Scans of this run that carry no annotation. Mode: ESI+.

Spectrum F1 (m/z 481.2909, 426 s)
209.0801 1
295.0137 1
335.1837 1
352.8929 1
381.2442 1
396.9420 1
437.1433 1
437.2159 1
464.1552 1
481.2913 100

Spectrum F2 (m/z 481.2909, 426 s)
109.1009 5
193.1402 8
246.1228 2
246.1446 1
271.1236 3
300.1329 2
301.1454 2
425.2659 1
437.2605 7
481.2910 100

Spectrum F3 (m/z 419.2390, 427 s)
58.0745 13
113.1055 3
154.0849 4
356.8255 3
378.3101 2
419.2397 100

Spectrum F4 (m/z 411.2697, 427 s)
64.9764 5
117.0685 4
119.0849 100
131.0282 10
158.9534 11
197.1315 15
214.9372 4
266.1006 7

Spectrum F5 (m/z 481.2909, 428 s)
86.0636 1
175.8493 1
260.2492 1
299.1224 1
323.1402 1
370.0757 1
446.3975 1
481.2899 100

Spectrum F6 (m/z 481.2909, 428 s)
153.0941 10
165.1049 11
324.8286 4
341.1303 5
465.2965 10
481.2926 100

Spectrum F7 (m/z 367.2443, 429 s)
239.1235 4
325.1000 2
367.2455 100

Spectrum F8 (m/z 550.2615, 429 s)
103.0758 15
191.0924 6
285.1302 6
392.0579 2
550.2612 100

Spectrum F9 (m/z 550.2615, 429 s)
70.0655 51
257.1294 18
269.1656 33
275.8593 12
363.1566 27
478.2390 39
487.2240 71
506.2290 16
522.2598 21
523.2740 3
524.8811 15
550.2621 100

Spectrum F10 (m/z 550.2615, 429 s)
58.9598 48
207.1133 95
359.1609 100
465.2111 62
480.2522 3

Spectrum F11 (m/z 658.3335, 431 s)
292.8394 18
373.8768 5
537.8303 4
613.0180 5
620.0143 12
641.3157 5
643.3156 5
658.3326 100

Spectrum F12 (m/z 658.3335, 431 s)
89.0585 12
165.0856 18
237.1090 29
255.1221 37
320.1549 16
379.2096 20
384.1571 13
430.2289 20
472.2451 23
502.2202 26
531.3256 23
576.2719 17
586.2816 28
658.3315 100

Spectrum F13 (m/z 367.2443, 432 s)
82.9439 5
112.1206 7
166.0892 9
170.1115 3
194.0889 10
239.1074 4
254.1475 13
268.9409 2
277.2182 6
352.8267 6
367.2439 100

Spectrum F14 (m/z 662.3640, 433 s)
104.1041 4
143.1193 3
190.1614 12
255.1171 3
408.1286 1
459.2430 4
568.3834 7
577.3090 5
604.8538 3
662.3642 100

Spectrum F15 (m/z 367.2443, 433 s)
127.0477 10
238.1915 5
334.2340 1
346.8541 5
367.2456 100

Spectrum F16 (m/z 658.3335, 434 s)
172.2196 3
255.1214 5
384.9622 4
390.9932 1
544.7846 3
658.3340 100

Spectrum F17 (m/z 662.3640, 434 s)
64.9768 27
102.0649 70
143.1243 23
146.0910 70
228.1531 30
242.0903 13
280.1517 42
499.2642 25
578.7866 7
646.3239 17
662.3636 100

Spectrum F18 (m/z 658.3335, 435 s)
59.0498 5
175.1318 1
328.9517 3
454.8524 2
460.9781 4
477.0603 1
527.1520 1
548.9805 2
648.4284 3
658.3334 100

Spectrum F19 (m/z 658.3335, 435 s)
70.0651 18
73.0270 29
111.0042 11
135.0385 7
136.0624 8
142.9373 11
164.0944 6
251.1340 7
391.1027 10
433.2215 6
502.2104 29
512.3982 9
540.2703 6
658.3344 100

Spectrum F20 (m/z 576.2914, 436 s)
287.0287 2
382.1799 5
463.7430 9
576.2917 100

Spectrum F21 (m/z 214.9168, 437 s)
72.0818 19
84.9588 100
85.1120 4
95.0865 13
119.0842 8
140.9161 9

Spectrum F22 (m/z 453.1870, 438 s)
59.0489 100
64.9770 81
107.0822 21
131.0833 47
161.1345 40
215.0656 65
290.7874 18
321.8356 38

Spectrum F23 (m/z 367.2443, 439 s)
207.1369 7
240.1584 35
254.1079 9
350.2531 18
367.2464 100

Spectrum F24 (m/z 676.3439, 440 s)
126.9464 4
271.1148 4
276.1596 3
280.1511 3
383.0140 2
547.3282 5
557.3097 8
560.2991 4
598.8768 1
614.4198 5
631.2617 2
672.0631 10
676.3422 100

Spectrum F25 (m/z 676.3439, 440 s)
135.0425 42
148.0076 14
191.9950 30
253.1012 67
268.1697 86
269.1025 27
271.1136 100
456.8170 13
504.9479 13
591.3237 17
615.1033 21
641.3156 15
658.3298 41
676.3436 94

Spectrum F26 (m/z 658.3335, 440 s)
136.0456 4
143.1067 2
175.0945 2
217.1286 3
230.0943 3
537.8093 1
573.9875 3
600.3660 1
640.3127 1
641.3245 2
643.3591 1
658.3320 100

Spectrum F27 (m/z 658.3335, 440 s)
123.0412 24
135.0398 15
212.1602 4
235.0898 5
292.2032 5
483.2296 2
505.2513 3
512.2673 4
540.2782 3
561.2924 2
615.3942 3
641.3333 3
644.3469 2
658.3348 100

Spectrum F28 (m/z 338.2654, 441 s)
152.0769 4
338.2650 100

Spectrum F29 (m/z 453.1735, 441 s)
97.0626 20
279.2286 9
281.0929 20
282.1009 14
368.1407 9
453.1781 100

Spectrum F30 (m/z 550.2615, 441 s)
87.0815 6
149.0961 6
240.1517 4
323.1585 2
467.2526 15
476.7736 9
478.2527 3
486.2216 8
487.2315 2
522.4249 8
534.2291 4
550.2598 100

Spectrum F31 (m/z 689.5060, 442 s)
71.9622 5
118.0967 4
118.1090 1
240.1409 1
378.1818 3
467.3090 1
511.7090 2
655.4822 1
689.5051 100

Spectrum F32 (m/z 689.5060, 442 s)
101.0587 7
128.1044 6
197.1297 4
198.1327 7
253.1453 3
370.1347 4
381.2492 2
486.2818 2
561.4399 2
595.3802 3
621.2895 3
626.8180 2
648.2884 2
689.5036 100

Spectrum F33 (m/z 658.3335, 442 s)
58.0637 13
89.0585 14
135.0408 11
180.1144 6
188.1021 19
235.0899 5
303.1812 19
303.2294 3
530.2826 6
530.8103 6
535.8113 7
562.3740 3
636.0045 19
658.3338 100

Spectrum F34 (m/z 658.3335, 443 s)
64.9771 28
123.0383 25
124.0458 20
135.0407 96
226.1291 18
239.1239 22
319.2741 15
341.1320 32
395.3578 12
425.2953 32
551.3681 12
587.0801 15
644.3506 50
658.3328 100

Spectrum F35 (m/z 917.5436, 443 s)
140.0679 7
336.1893 21
421.2465 13
506.2960 16
619.3828 7
689.4666 9
693.4174 9
694.4209 4
747.4327 8
748.4413 21
832.4831 23
833.4922 16
834.4914 13
917.5421 100

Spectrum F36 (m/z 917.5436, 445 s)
140.0676 13
336.1904 35
337.1927 10
350.2089 14
507.3001 27
523.3214 8
609.3656 19
619.3837 13
693.4219 10
747.4395 41
832.4926 53
833.4969 17
834.5028 15
917.5442 100

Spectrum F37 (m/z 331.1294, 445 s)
57.0683 10
71.0481 24
83.0479 31
101.0591 10
109.0654 7
175.0134 100
219.0631 3
229.0509 8
231.0735 4
236.1034 9
275.0691 6
287.2006 8
313.1289 6
331.1272 17

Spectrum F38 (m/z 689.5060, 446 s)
134.0871 7
460.1846 5
537.3340 10
556.9655 18
673.4435 6
689.5035 100

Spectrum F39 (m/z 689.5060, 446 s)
125.1045 3
141.0482 5
157.0452 11
186.1203 5
197.1300 6
298.2516 6
450.2892 7
478.2216 3
555.8083 10
576.7115 3
584.4058 6
607.8885 5
674.3349 6
689.5076 100

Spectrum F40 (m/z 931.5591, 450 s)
84.0796 5
350.2079 44
435.2580 6
520.3070 18
633.4036 13
634.3823 6
693.4292 11
761.4504 28
762.4510 9
763.4685 4
846.5029 30
847.5037 26
848.5212 10
931.5602 100

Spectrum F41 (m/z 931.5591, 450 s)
84.0790 15
154.0857 27
197.1256 8
282.1816 10
283.1813 7
350.2051 100
351.2101 16
396.2624 10
435.2625 14
436.2584 16
520.3123 16
521.3199 7
523.3160 8
847.5100 7

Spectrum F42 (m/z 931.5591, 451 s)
154.0866 19
350.2075 44
351.2041 51
436.2577 18
523.3218 7
608.3745 4
633.3843 19
761.4498 15
762.4536 6
846.5052 62
847.5056 22
848.5099 12
917.2855 7
931.5557 100

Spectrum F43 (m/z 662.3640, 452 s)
239.1243 7
242.1759 5
254.1542 5
279.1946 16
293.0775 12
379.2069 15
409.2663 4
450.7712 13
499.2729 25
576.2944 4
597.0074 3
615.3846 10
662.3702 100

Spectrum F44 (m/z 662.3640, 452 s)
69.0697 26
103.0362 41
153.0512 29
179.1015 35
239.1229 100
240.1194 10
248.0961 34
267.1186 16
537.2836 23
557.2927 19
592.3823 40
644.3503 27
645.3552 51
662.3613 80

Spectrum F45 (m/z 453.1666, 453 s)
123.1146 2
147.1002 1
209.1503 4
281.0936 7
318.8744 3
332.9193 1
367.1269 2
383.4576 1
450.0760 1
453.1683 100

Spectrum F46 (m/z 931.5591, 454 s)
84.0796 16
350.2096 34
353.2141 29
520.3069 31
523.3297 7
693.4275 10
761.3959 8
761.4612 24
762.4584 36
846.5126 51
847.5114 20
848.5063 11
888.5709 12
931.5563 100

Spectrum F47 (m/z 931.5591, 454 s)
154.0864 17
169.1333 14
197.1300 22
336.1908 47
350.2078 100
351.2072 51
395.2590 14
409.2763 20
435.2571 33
520.3077 22
521.3195 17
633.3961 10
762.4610 14
818.4526 22

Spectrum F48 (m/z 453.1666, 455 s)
111.0426 2
119.0843 2
278.1610 1
293.2082 1
321.2061 1
359.3418 1
410.1461 1
412.8246 1
453.1653 100

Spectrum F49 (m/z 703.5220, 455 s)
59.0510 1
84.0796 7
85.0831 1
125.1062 8
142.9359 2
155.0871 3
312.2586 2
343.1552 3
579.4192 2
580.4310 2
592.4476 2
614.4798 2
685.5167 2
703.5209 100

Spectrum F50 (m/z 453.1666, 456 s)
88.0750 1
116.0701 1
121.1026 1
148.1103 1
174.1139 2
185.0118 1
205.1575 1
258.2195 1
385.1813 1
453.1667 100

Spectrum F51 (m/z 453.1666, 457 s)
56.9651 72
68.9630 39
73.0829 21
79.0524 44
93.0687 100
119.0844 18
124.0073 30
124.9887 47
145.0170 34

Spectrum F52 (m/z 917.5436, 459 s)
84.0800 34
282.1799 9
336.1880 57
337.1946 17
412.2539 6
506.2957 28
619.3780 8
620.3813 4
693.4265 17
747.4338 18
748.4406 8
832.4891 24
833.4944 31
917.5427 100

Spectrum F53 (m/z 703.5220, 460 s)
89.0598 1
125.1052 3
268.1669 2
323.2718 1
393.2020 2
477.3046 2
480.3157 1
639.6974 1
659.0336 1
695.4457 3
703.5217 100

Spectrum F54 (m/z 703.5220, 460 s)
55.0538 2
72.0515 3
84.0765 4
102.0622 2
125.1085 6
169.1323 11
199.1635 4
299.1703 2
312.2643 3
518.3828 2
575.4242 2
579.4271 3
649.4663 4
703.5213 100

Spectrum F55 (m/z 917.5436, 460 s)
336.1904 34
506.2916 8
619.3728 7
620.3780 8
693.4260 4
694.4456 4
747.4413 26
748.4359 17
749.4380 3
832.4944 39
833.4914 12
834.4883 20
838.9432 3
917.5396 100

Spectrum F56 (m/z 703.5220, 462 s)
350.2011 5
371.2224 1
437.1871 2
582.6687 1
688.3975 1
703.5200 100

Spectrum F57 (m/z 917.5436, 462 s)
336.1947 24
338.1979 40
350.2058 13
432.2819 11
619.3784 31
679.7960 4
733.4111 13
747.4417 31
762.4441 3
832.4898 57
834.4979 7
873.1634 3
883.5231 1
917.5428 100

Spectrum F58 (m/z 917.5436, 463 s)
84.0800 100
85.0846 14
113.0774 11
126.0901 7
140.0685 25
154.0805 8
197.1260 27
283.1834 11
336.1949 31
350.2055 33
350.8462 6
437.1955 5
438.2626 8
523.3222 5

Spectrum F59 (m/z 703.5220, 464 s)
111.1170 4
135.0426 8
185.1534 12
195.0610 5
199.1778 12
324.2776 4
448.2347 9
480.3144 9
536.3596 11
579.3692 17
580.4144 4
641.3252 17
667.9269 11
703.5170 100

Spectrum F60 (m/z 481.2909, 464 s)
187.0941 11
199.1406 7
203.1062 3
265.0774 1
269.2220 5
295.0186 1
323.1357 1
331.1092 2
481.2934 100

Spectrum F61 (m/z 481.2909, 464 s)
58.0643 19
104.1076 15
284.0176 15
303.2414 26
465.2929 13
466.3224 10
481.2916 100

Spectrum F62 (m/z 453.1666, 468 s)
109.0983 41
117.0715 9
123.0405 32
136.0763 100
184.1334 5

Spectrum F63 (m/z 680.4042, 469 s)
67.0152 35
81.0678 24
149.0126 40
207.0792 46
208.0859 34
252.0755 45
433.3044 58
451.3146 21
452.3133 20
575.3301 19
593.3370 100
594.3384 81
595.3388 38
680.4032 37

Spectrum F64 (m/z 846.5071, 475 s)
74.0978 18
84.0789 16
154.0853 13
350.2031 49
395.2651 6
435.2569 6
520.3152 19
521.3057 9
633.3932 26
761.4499 30
762.4533 22
764.4867 5
823.5148 11
846.5064 100

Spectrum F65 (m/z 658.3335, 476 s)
123.0404 2
135.0414 2
136.0420 1
526.7732 1
658.3343 100

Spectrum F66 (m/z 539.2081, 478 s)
98.9841 4
195.0654 3
255.1389 7
281.0994 14
321.1808 16
367.1402 7
419.2616 5
423.2118 7
449.9587 6
453.1702 4
471.0977 6
479.3258 8
482.2371 5
539.2098 100

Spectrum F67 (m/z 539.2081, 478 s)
58.9609 34
184.1118 9
195.0620 74
258.0677 29
262.9968 26
281.0389 13
281.0986 100
284.2109 5
350.1991 19
367.1316 27
368.1387 20
417.2516 7
453.1682 7
454.1766 9

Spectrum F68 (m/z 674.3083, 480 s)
133.0841 6
151.0938 4
200.1616 7
215.1735 3
247.0816 2
256.1895 3
333.2037 4
393.2371 2
461.2095 3
499.2805 3
530.3411 4
592.9896 2
656.3025 3
674.3076 100

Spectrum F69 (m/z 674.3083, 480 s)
58.9599 54
86.0986 19
135.0402 44
185.1628 24
234.1902 100
253.1012 68
337.1627 22
367.2381 41
393.2098 96
424.2498 42
453.7243 38
558.3011 29
633.9992 74
658.3485 27

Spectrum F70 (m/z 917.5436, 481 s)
421.2453 4
506.2925 19
594.3365 3
619.3759 15
620.3882 6
679.4021 4
691.4197 4
747.4327 11
748.4425 10
749.4425 4
832.4902 21
833.4955 13
901.6600 4
917.5422 100

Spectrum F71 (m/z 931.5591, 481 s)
84.0798 8
112.0767 13
350.2072 45
352.2126 7
520.3031 8
633.3987 16
694.4272 8
761.4510 14
762.4616 11
763.4503 6
778.4785 8
846.5042 13
847.5178 17
931.5605 100

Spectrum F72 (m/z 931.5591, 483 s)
84.0800 100
85.0829 13
112.0757 16
126.0905 22
140.0700 11
154.0851 82
155.0881 13
239.1386 26
240.1373 8
282.1796 18
283.1819 8
350.2066 76
351.2092 16
608.3797 9

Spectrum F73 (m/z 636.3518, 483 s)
141.0575 11
188.1024 8
212.1037 8
214.1244 10
232.1336 30
265.1646 9
448.2418 9
482.3292 9
500.2797 11
518.2797 10
618.3387 50
619.3481 10
620.3434 10
636.3510 100

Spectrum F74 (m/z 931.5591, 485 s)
350.2064 13
435.2502 6
520.3113 14
521.3108 5
633.3949 10
634.4013 4
693.4280 7
761.4545 19
762.4611 5
763.4500 3
846.5082 24
847.5085 15
848.5009 5
931.5570 100

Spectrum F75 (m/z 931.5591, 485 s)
84.0798 21
154.0853 13
239.1381 9
282.1801 18
283.1815 7
350.2062 100
351.2093 24
395.2677 13
435.2590 9
520.3085 23
521.3135 21
633.3990 6
693.4244 7
761.4487 6

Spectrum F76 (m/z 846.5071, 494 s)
154.0847 13
350.2058 68
434.2635 9
520.3094 22
608.3710 9
633.3927 19
695.4149 9
733.0649 13
760.8686 9
761.4526 23
762.4467 18
763.4532 24
840.0215 13
846.5052 100

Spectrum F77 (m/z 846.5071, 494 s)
84.0806 76
126.0899 14
154.0850 38
282.1773 30
350.2055 100
396.2672 12
435.2544 12
436.2649 14
498.3258 14
520.3129 18
521.3125 19
523.3224 34
608.3635 15
677.3462 12

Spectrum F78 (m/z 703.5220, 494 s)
72.0822 1
125.1080 1
268.1630 2
350.2053 1
526.2999 1
703.5226 100

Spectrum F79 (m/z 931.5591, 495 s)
84.0804 23
126.0909 5
154.0854 19
155.0881 4
239.1389 14
282.1800 15
350.2061 100
351.2090 23
395.2653 5
435.2628 6
520.3104 21
521.3156 7
693.4286 5
847.5018 4

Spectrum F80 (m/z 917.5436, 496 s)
154.0864 8
268.1663 6
421.2414 9
506.2947 24
507.3011 9
619.3796 8
620.3781 8
679.4080 7
680.4068 4
747.4354 27
748.4440 12
832.4896 32
833.4955 11
917.5443 100

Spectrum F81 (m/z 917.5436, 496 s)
84.0807 13
154.0858 69
183.1126 25
239.1366 13
268.1636 82
269.1679 22
421.2443 51
422.2471 15
506.2965 100
507.2963 29
508.2982 19
594.3630 19
619.3828 19
679.4091 14

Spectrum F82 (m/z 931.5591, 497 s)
84.0807 19
126.0908 7
140.0692 6
154.0859 28
239.1362 9
240.1420 5
282.1786 14
350.2065 100
351.2090 18
435.2604 8
436.2588 9
520.3099 33
521.3155 7
633.3932 7

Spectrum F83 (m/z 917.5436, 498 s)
154.0855 3
268.1649 8
421.2422 7
506.2939 15
507.2952 5
619.3765 8
690.4149 4
747.4374 15
748.4419 6
749.4421 3
832.4904 17
833.4964 6
834.4916 5
917.5430 100

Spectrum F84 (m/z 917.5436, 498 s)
126.0900 13
154.0859 46
183.1124 10
239.1372 15
268.1646 45
336.1897 11
421.2441 43
422.2469 14
506.2954 100
507.2964 47
509.3046 14
594.3608 24
619.3799 15
679.4124 10

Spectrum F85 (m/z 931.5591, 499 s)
154.0854 7
350.2070 44
351.2108 14
367.2352 5
412.2531 4
520.3151 6
633.3950 4
634.3922 5
693.4214 8
761.4536 24
762.4556 6
846.5059 33
847.5041 15
931.5581 100

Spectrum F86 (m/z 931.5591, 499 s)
84.0806 30
126.0907 25
154.0848 35
197.1271 16
239.1367 13
282.1788 22
283.1823 8
350.2060 100
351.2092 44
421.2399 10
436.2642 8
520.3096 39
521.3144 9
634.4025 7

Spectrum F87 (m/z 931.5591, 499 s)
84.0803 100
85.0834 7
112.0729 7
126.0902 13
140.0703 6
154.0857 64
155.0885 5
197.1264 6
239.1363 20
282.1802 11
283.1798 6
350.2055 28
351.2095 11
435.2560 6

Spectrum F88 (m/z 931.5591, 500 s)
84.0800 6
154.0843 10
350.2079 31
351.2080 7
520.3156 24
521.3088 5
523.3224 8
633.3953 17
693.4272 7
761.4518 18
762.4630 6
846.5054 34
847.5096 11
931.5604 100

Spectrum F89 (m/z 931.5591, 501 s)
84.0806 100
85.0842 12
112.0746 10
126.0911 27
154.0856 82
155.0881 14
169.1332 19
197.1277 9
239.1380 20
282.1818 12
350.2059 38
351.2107 20
352.2129 8
520.3145 6

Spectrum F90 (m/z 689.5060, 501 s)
59.0480 1
104.1041 1
133.0867 1
155.0883 2
430.2901 1
475.2029 3
506.2922 1
513.3604 1
561.8145 1
614.2735 2
638.8631 1
652.3453 1
661.3961 1
689.5060 100

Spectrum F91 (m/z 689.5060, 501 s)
89.0604 2
114.0901 3
125.1050 3
198.1549 4
199.1789 2
254.1501 9
255.1565 2
329.1303 2
336.1902 3
368.2266 2
565.4104 2
610.2410 2
671.4872 5
689.5057 100

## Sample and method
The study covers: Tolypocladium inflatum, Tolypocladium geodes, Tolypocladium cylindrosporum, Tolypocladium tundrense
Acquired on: 6545 Q-TOF LC/MS
Preparation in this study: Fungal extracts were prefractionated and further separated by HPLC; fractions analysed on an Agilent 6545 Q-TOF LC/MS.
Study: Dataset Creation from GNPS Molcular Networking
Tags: fungi, peptaibols, peptaibiotics, tolypocladamide
